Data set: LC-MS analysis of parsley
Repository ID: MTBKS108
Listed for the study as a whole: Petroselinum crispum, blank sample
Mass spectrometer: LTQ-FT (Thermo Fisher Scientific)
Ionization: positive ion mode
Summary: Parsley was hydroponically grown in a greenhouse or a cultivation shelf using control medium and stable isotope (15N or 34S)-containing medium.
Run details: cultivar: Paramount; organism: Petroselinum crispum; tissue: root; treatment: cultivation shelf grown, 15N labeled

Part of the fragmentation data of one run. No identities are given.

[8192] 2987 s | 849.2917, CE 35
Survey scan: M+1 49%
         m/z  intensidade
    271.0358          200
    365.0972          257
    367.2239          242
    379.2358          215
    440.4282          201
    486.2590          345
    491.5162          222
    500.7971          278
    525.0258          283
    582.3398          208
    585.5000          413
    691.8591          244
    700.3809          351
    712.9236          639
    714.6815          285
    719.3532          286
    732.5889          324
    760.6422          193
    787.4043          195
    794.7986          287
    797.2924          314
    800.5662          179
    804.1612          999
    805.2396          415
    816.8293          265
    825.1774          440
    831.0400          955
    832.7864          715

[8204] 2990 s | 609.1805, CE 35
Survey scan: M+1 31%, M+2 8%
         m/z  intensidade
    315.1492          999
    316.2336          136
    477.1464          330
    478.1066           59

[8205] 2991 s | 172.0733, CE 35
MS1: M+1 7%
         m/z  intensidade
    130.9187          999
    153.9602          210

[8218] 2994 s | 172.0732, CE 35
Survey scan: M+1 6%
         m/z  intensidade
    130.9415          999
    143.9286           41
    153.9738          183

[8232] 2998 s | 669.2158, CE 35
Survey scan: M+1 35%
         m/z  intensidade
    201.0636           80
    204.0605          115
    293.1947           76
    318.2217           98
    324.2641           77
    334.3244           97
    339.3032          192
    357.1102          225
    423.3178           82
    428.3331          139
    469.6859          126
    519.0881          164
    538.9698          126
    553.3401           88
    565.4807          135
    566.3593           79
    568.3895           99
    607.3558          660
    609.4411          115
    610.4605          118
    623.4770          183
    625.5796          109
    633.3994           84
    639.1407           91
    643.9879           94
    649.6802           77
    650.6419          450
    651.3994          999

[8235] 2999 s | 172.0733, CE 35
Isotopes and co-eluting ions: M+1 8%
         m/z  intensidade
    130.9449          999
    153.9905          200

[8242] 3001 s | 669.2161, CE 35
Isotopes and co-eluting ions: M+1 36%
         m/z  intensidade
    201.1162           98
    251.0093          123
    271.1154          153
    301.9305           85
    310.0995          109
    311.2399          160
    339.3337          717
    357.0679          999
    376.1545           93
    421.3111          204
    443.1904          220
    451.1182          218
    493.3581          109
    518.8272          149
    529.6130           90
    537.4210          105
    585.3461          114
    593.2898          122
    594.2158          157
    596.4361           88
    607.3950          369
    609.3282           88
    624.4199          149
    632.3333          334
    633.2543          144
    650.3156          803
    651.3232          679
    660.5020          218

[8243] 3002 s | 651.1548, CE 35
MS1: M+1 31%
         m/z  intensidade
    271.1157          999
    433.1953           56
    519.1768          624
    565.2811           59

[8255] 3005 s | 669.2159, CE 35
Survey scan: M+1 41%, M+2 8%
         m/z  intensidade
    254.7170          208
    277.1609          220
    285.0363          268
    327.2841          237
    357.2410          833
    369.1176          302
    438.1589          198
    493.4576          326
    497.3558          313
    515.2700          218
    521.4163          487
    533.3605          199
    535.4739          375
    537.0217          200
    539.2509          322
    541.3317          179
    546.8438          270
    565.5797          216
    587.6059          197
    593.5616          219
    596.9975          204
    602.7205          503
    607.3473          707
    624.0063          514
    625.6005          425
    639.1377          241
    650.7206          999
    651.4747          657

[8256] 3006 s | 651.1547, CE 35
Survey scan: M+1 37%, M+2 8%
         m/z  intensidade
    271.0990          999
    433.1666           58
    519.2265          626
    565.1600           54

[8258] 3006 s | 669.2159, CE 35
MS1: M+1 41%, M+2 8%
         m/z  intensidade
    315.1474          394
    357.1333          253
    407.1744          144
    437.3251          380
    464.1169          197
    495.3907          274
    534.8093          173
    539.6573          383
    553.0381          151
    565.3926          164
    573.1454          380
    584.3807          143
    588.8631          288
    599.1038          159
    604.9665          508
    607.5966          354
    608.5123          250
    609.5547          210
    610.3484          210
    614.0616          154
    620.6978          164
    625.2961          256
    633.4601          139
    641.5227          155
    647.4255          250
    651.3981          999
    652.5422          712
    657.8106          233

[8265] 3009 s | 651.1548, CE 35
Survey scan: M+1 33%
         m/z  intensidade
    271.0957          999
    433.1978           52
    519.2401          609
    565.1920           52

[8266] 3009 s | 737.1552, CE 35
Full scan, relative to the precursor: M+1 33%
         m/z  intensidade
    271.0975          687
    272.1689           73
    519.1945          124
    561.2409           48
    605.2363          999
    606.2085          188
    651.1800           58

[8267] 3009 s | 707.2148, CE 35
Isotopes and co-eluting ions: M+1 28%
         m/z  intensidade
    271.0837          999
    433.1359          469
    545.3411           83

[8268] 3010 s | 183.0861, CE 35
         m/z  intensidade
    128.9671          109
    146.9670          557
    164.9869          999

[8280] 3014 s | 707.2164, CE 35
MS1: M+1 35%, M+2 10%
         m/z  intensidade
    271.1082          999
    433.2175          480
    545.2570           93

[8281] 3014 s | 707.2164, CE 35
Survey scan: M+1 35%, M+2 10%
         m/z  intensidade
    271.1174          999
    272.1061           41
    433.1390          545
    434.1192           42
    545.2596           96

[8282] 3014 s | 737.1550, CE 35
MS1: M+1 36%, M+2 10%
         m/z  intensidade
    271.1012          732
    519.2465          205
    561.0894           45
    605.2275          999
    651.2639           53

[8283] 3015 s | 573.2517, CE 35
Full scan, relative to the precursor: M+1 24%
         m/z  intensidade
    213.0371           80
    231.0024          761
    242.8944           44
    248.8819          481
    261.0132           89
    273.1487           64
    285.0316           72
    302.8915          267
    321.0806           76
    343.0159          367
    360.3749          184
    361.1016          391
    370.9300          111
    389.1872          659
    406.3117          208
    407.1014          999
    424.2174          123
    424.8843          865
    507.4375           46
    519.2204           46
    537.2941           66
    555.3917          107

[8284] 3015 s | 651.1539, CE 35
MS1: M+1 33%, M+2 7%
         m/z  intensidade
    271.0984          999
    272.0921          115
    519.2020          596
    520.2763          121
    565.1799           49

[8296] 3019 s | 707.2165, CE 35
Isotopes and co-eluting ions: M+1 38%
         m/z  intensidade
    271.1211          999
    433.1625          445
    545.2681           77

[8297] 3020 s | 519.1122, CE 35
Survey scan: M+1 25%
         m/z  intensidade
    271.0974          999
    433.1412          121

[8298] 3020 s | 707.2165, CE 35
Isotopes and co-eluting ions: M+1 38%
         m/z  intensidade
    271.1123          999
    433.1201          511
    545.2806           84

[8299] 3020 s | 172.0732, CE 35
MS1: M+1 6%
         m/z  intensidade
    130.9339          999
    144.0240           42
    154.0628          263

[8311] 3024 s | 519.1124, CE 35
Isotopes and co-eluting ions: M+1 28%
         m/z  intensidade
    271.0706          999
    433.1148           51

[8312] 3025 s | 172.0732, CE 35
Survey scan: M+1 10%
         m/z  intensidade
    130.9341          999
    154.1306          140

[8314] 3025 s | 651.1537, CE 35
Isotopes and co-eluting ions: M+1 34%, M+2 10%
         m/z  intensidade
    271.1077          999
    272.1086          122
    433.0994           43
    519.2108          680
    520.2705          134
    565.1895           55

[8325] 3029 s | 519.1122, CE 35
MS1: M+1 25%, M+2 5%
         m/z  intensidade
    271.0864          999

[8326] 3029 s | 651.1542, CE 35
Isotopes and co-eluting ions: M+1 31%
         m/z  intensidade
    271.0782          999
    433.1601           65
    519.1798          583

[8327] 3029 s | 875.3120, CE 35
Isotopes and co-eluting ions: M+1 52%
         m/z  intensidade
    385.2478          154
    564.6663          315
    565.3605          795
    599.4894           50
    677.4424           54
    695.2820           73
    726.6644           88
    727.3592           48
    743.6502           56
    744.6592          358
    745.4471          999
    746.3467           44
    773.8775          131
    798.7166           82
    799.4667          182
    856.6138          140
    857.5431          295

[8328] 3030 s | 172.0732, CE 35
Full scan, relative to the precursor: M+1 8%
         m/z  intensidade
    130.9180          999
    154.0649          141

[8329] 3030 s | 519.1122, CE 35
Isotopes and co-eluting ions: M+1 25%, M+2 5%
         m/z  intensidade
    271.0706          999
    272.0826          305

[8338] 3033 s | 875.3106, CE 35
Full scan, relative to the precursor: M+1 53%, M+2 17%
         m/z  intensidade
    385.1982          159
    386.4139           49
    564.3906          135
    565.4784          904
    599.6458           75
    695.3799           63
    727.4161          109
    744.2416          239
    745.3795          999
    781.4253           44
    799.5221          126
    856.6968           89
    857.6457           58

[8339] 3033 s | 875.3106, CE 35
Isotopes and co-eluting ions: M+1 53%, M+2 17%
         m/z  intensidade
    367.2496           42
    385.3389           59
    386.3779           42
    461.3175           43
    519.4980           52
    549.3698           49
    565.3705          789
    566.3325          358
    600.5511           57
    652.4587           41
    695.4083           59
    727.3471          303
    728.3965          176
    745.2943          999
    745.9551           72
    746.5617          324
    786.5686           49
    788.1422           47
    799.8645          161
    800.5701           94
    831.6943           70
    832.5911           54
    834.6469           48
    839.4957           63
    857.4402          232
    858.3599          304

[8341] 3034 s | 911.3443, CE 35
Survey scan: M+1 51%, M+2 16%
         m/z  intensidade
    401.4206          419
    445.3611          231
    582.2859          281
    590.3705          314
    593.2978          194
    632.9024          286
    638.6382          160
    656.5853          353
    659.4893          278
    695.3841          176
    729.0745          165
    731.0748          215
    735.2698          411
    736.8117          216
    762.4313          999
    763.3306          151
    777.7659          552
    802.6585          291
    804.4960          324
    825.6206          277
    835.5226          161
    844.9720          351
    849.4589          309
    881.4323          575
    885.4528          264
    890.9993          628
    892.5684          291
    893.6062          800

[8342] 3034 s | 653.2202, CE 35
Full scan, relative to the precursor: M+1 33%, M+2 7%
         m/z  intensidade
    271.0699          953
    272.0734          999
    273.2047          145
    295.1299           60
    311.1833           58
    313.1747           93
    323.3066          106
    434.2399           47
    476.2388           44
    519.2969          313
    520.2028          867
    521.2914          222
    566.1807           95
    623.4771           40
    634.3360           42
    635.2988           65

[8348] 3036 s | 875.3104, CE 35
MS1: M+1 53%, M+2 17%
         m/z  intensidade
    489.2816           60
    564.6212          175
    565.4069          999
    568.4827           47
    603.4221           44
    650.8155           41
    695.0161           53
    698.2242           53
    726.5029           72
    727.4636          115
    742.9703           71
    744.2756          196
    745.4624          597
    769.4776           44
    799.1586          100
    856.5815           91
    857.5604          355
    860.2839           71

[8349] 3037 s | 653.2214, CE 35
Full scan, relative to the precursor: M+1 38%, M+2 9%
         m/z  intensidade
    271.0864          999
    272.0950          766
    273.1114           85
    283.1701           55
    291.2072           69
    295.2119          162
    311.2712          117
    313.1086          228
    323.2766          385
    325.3887          145
    341.0924           62
    365.2640           49
    401.3011           90
    419.1005           64
    434.0823           75
    437.2184           43
    519.1976          209
    520.2280          860
    521.1841          181
    566.2844           84
    587.3235          117
    599.3559           54
    605.1875          127
    617.2490           92
    623.2336          200
    635.2626          131

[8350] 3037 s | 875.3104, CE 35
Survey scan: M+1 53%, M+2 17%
         m/z  intensidade
    273.2142           65
    386.2066           62
    523.4956           64
    548.3011           51
    565.4700          763
    566.3638          313
    567.5394           61
    575.5287           44
    599.5458           70
    679.4770           43
    695.7081           96
    698.5093           73
    727.3882          151
    728.4851          133
    729.3771           66
    744.6989           70
    745.3998          999
    746.4445          567
    747.3503           44
    799.2150           63
    813.5540           45
    831.5340           88
    845.7315           82
    857.4641          345
    858.6556          261

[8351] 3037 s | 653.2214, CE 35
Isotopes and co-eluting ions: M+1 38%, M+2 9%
         m/z  intensidade
    271.1566          373
    272.1620          204
    273.2007          189
    283.1177           98
    291.2293          196
    295.1234          401
    309.2700           80
    311.1262          368
    313.0231          657
    323.1377          999
    325.2936          452
    329.0775           63
    341.1031          145
    353.2323           75
    365.1124           94
    377.2216           57
    401.2812          190
    419.2438          131
    431.2430          113
    437.2529           69
    520.3663           88
    521.2535          347
    587.2335          174
    599.4166           84
    605.3734          178
    617.1953          281
    623.1334          508
    635.3478          321

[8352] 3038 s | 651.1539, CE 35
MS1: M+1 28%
         m/z  intensidade
    271.0737          999
    433.1947           43
    519.1835          630
    565.2639           46

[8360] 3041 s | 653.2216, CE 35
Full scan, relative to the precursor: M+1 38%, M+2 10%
         m/z  intensidade
    271.0630          462
    272.1215          582
    273.1721          107
    279.0702           85
    283.2114          113
    291.2169          300
    295.1951          406
    311.2552          367
    313.1468          492
    323.2303          999
    325.2142          408
    341.2624           93
    353.2103           67
    365.2612          207
    401.3023          217
    419.3224          115
    431.1357           72
    449.2401           73
    519.1916          120
    520.2215          497
    521.1624          133
    566.1555           69
    587.2321          213
    599.3566          143
    605.2045          283
    617.3011          241
    623.1591          506
    635.3278          280

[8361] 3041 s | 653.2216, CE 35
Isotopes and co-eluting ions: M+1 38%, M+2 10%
         m/z  intensidade
    271.1937          138
    272.1397           71
    273.1751           49
    279.0979           48
    283.2257          102
    291.2292          286
    295.1464          427
    309.2943           62
    311.1529          391
    313.0783          613
    323.2097          999
    325.2167          479
    335.2386           53
    341.0597          205
    353.2736           63
    365.2432          162
    401.2169          182
    419.2531          191
    431.2081          102
    437.1868           97
    521.2094          121
    587.2661          181
    599.1976          108
    605.2372          199
    617.2358          216
    622.5615           60
    623.2115          526
    635.2259          343

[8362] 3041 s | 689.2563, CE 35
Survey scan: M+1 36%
         m/z  intensidade
    291.3071           85
    297.2782           79
    314.8195          140
    329.0615          124
    352.8762           79
    383.3163          125
    384.4200          241
    414.9285          106
    419.1184          111
    450.3558          102
    491.3879          205
    495.3972          316
    525.5477           85
    529.4295          108
    534.9641          134
    541.5106           95
    565.2610          328
    566.5134          999
    567.4286          814
    569.1399          153
    594.1938           85
    614.4957          106
    621.5008          167
    643.7001          268
    645.2424          268
    652.7544          842
    670.4681          360
    671.5073          673

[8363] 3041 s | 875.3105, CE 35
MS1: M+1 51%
         m/z  intensidade
    385.3525          134
    407.1382           88
    501.3451           78
    517.0832           60
    564.4983           98
    565.3579          661
    566.6083          357
    567.3622          129
    599.2785           51
    616.2289           56
    669.4277           88
    695.4510          131
    699.5787           56
    700.8983           92
    727.4387           77
    728.4536          177
    744.8289          322
    745.4610          999
    746.5328          356
    786.9176           93
    799.5051          116
    800.4893          213
    801.3216           62
    811.0826           80
    831.5704          167
    851.1923           57
    857.4158          596
    858.2747          139

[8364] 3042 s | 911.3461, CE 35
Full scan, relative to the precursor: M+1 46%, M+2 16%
         m/z  intensidade
    371.2188          292
    401.0832          326
    424.0453          212
    435.5014          303
    475.2457          453
    542.0558          225
    554.3263          233
    584.1167          221
    600.2639          548
    603.6802          153
    617.6237          351
    636.2668          221
    649.4707          415
    704.3251          380
    730.1125          162
    762.2196          342
    763.5484          391
    779.1028          317
    802.5699          199
    804.6514          171
    819.4760          157
    833.4101          233
    848.4285          184
    857.9839          153
    878.3649          486
    890.7696          282
    893.4727          999
    896.0248          372

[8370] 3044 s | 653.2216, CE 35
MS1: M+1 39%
         m/z  intensidade
    271.1661          108
    272.1796           58
    283.1135           97
    291.2309          174
    295.1839          444
    309.1717           68
    311.2560          487
    313.2559          567
    323.1294          999
    325.2600          549
    335.1577           62
    341.1245          178
    353.2153           92
    365.1709          144
    377.1915           60
    401.2786          230
    419.2230          114
    431.2546           87
    437.2108          102
    449.1535           71
    521.1919           97
    587.1651          216
    599.3881          111
    605.2266          241
    617.3238          218
    622.6373           74
    623.2523          544
    635.2030          276

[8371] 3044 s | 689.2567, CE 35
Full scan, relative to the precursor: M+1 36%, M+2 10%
         m/z  intensidade
    311.2982          359
    347.1519          306
    350.9639          111
    364.1487          157
    407.3236          228
    419.1393           93
    499.1430          186
    517.7796          809
    521.3710          260
    542.6036          337
    554.2576          108
    559.2477          266
    565.3378          427
    566.3445          999
    567.2372          260
    569.2914          192
    585.3926          106
    615.5128          125
    623.1586          287
    626.3551          362
    643.2031          342
    645.3257          322
    653.0764          137
    656.4164          509
    659.1187          124
    670.6371          623
    674.0563          130
    675.5546          199

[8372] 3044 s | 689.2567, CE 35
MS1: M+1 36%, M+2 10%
         m/z  intensidade
    323.2307          460
    331.1937          209
    335.2222          271
    345.9926          378
    418.3693          450
    427.3441          910
    440.0598          425
    493.2411          367
    497.4088          345
    501.0531          552
    502.4150          999
    507.5922          404
    509.3186          299
    511.3482          454
    516.1840          617
    529.4852          311
    541.4250          239
    559.6585          266
    565.1705          247
    574.0020          353
    653.3286          460
    661.4932          232
    663.3646          338
    665.9108          334
    666.6147          436
    672.2342          664
    679.2952          242
    681.4080          232

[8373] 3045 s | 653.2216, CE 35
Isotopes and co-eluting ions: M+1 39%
         m/z  intensidade
    271.0600          134
    272.1160          107
    283.1444          144
    292.2475          123
    295.1944          401
    296.1831          218
    311.2108          307
    312.2497          306
    313.1242          641
    314.1949          347
    323.2230          558
    324.2220          999
    325.1418          263
    326.1715          516
    342.2450          171
    366.3552          176
    401.3023          154
    402.1938          226
    420.2447          149
    432.2447          215
    588.1666          423
    600.2235          296
    606.3065          359
    618.4088          398
    619.3759          109
    624.1537          847
    636.3178          660
    637.3582          147

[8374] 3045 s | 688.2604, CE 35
         m/z  intensidade
    291.1650          115
    327.6962           77
    337.0330           49
    429.4227          134
    459.3951           97
    557.3898           51
    565.4175          999
    566.3618           45
    586.6876           43
    598.5142          138
    639.9860           85
    652.3624          135
    669.4147          186
    670.3680          140
